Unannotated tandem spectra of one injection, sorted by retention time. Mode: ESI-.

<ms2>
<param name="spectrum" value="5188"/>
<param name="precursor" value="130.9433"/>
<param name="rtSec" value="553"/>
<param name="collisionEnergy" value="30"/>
<MZ>100.9332</MZ>
<abundance>100</abundance>
</ms2>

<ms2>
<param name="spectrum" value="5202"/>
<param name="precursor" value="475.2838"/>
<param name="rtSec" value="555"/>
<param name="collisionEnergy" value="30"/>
<MZ>307.2647</MZ>
<abundance>100</abundance>
</ms2>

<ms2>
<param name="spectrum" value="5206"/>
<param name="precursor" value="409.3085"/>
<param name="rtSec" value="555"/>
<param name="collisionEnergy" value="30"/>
<MZ>335.2416 342.3331 409.3119</MZ>
<abundance>8 3 100</abundance>
</ms2>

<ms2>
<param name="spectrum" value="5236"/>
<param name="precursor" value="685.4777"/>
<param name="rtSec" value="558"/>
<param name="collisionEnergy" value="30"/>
<MZ>279.2337</MZ>
<abundance>100</abundance>
</ms2>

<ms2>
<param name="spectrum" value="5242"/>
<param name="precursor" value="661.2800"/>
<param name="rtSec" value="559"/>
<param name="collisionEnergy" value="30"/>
<MZ>152.9962 171.0059 255.2320 279.2352 433.2365 661.2806</MZ>
<abundance>62 70 100 21 53 48</abundance>
</ms2>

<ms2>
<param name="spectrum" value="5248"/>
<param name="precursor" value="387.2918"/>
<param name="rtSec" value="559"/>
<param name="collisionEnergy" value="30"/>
<MZ>117.0348 118.0403 119.0491 145.0291 163.0396 387.2927</MZ>
<abundance>14 14 32 92 13 100</abundance>
</ms2>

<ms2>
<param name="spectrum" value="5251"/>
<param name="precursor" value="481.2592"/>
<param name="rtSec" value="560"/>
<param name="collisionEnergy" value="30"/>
<MZ>245.0434 409.3104</MZ>
<abundance>100 78</abundance>
</ms2>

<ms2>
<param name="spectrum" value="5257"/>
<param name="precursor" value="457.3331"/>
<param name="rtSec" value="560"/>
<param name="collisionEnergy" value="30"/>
<MZ>117.0344 161.0247 313.2569 331.2643 367.3056 385.3145 457.3323</MZ>
<abundance>29 3 18 7 5 100 27</abundance>
</ms2>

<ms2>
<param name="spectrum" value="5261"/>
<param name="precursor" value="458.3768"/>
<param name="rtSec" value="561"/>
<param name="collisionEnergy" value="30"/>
<MZ>314.2622 386.3192 458.3751</MZ>
<abundance>36 100 22</abundance>
</ms2>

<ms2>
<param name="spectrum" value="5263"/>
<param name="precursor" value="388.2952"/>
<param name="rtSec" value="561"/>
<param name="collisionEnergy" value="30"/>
<MZ>117.0329 145.0279 146.0315 388.2939</MZ>
<abundance>46 42 28 100</abundance>
</ms2>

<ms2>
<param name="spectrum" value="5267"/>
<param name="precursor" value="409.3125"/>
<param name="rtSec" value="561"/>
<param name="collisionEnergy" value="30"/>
<MZ>335.7821 409.3116</MZ>
<abundance>13 100</abundance>
</ms2>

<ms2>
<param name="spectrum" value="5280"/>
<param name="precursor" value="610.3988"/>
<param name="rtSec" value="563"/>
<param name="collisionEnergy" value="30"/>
<MZ>316.6100</MZ>
<abundance>100</abundance>
</ms2>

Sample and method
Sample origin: Ipomoea batatas
Instrument: Shimadzu LCMS-9030
Study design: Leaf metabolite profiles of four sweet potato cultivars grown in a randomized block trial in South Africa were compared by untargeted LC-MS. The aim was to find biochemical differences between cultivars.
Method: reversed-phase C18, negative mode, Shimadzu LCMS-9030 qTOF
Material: leaves
Extract: 80% methanol
Strain: Blesbok
Dataset: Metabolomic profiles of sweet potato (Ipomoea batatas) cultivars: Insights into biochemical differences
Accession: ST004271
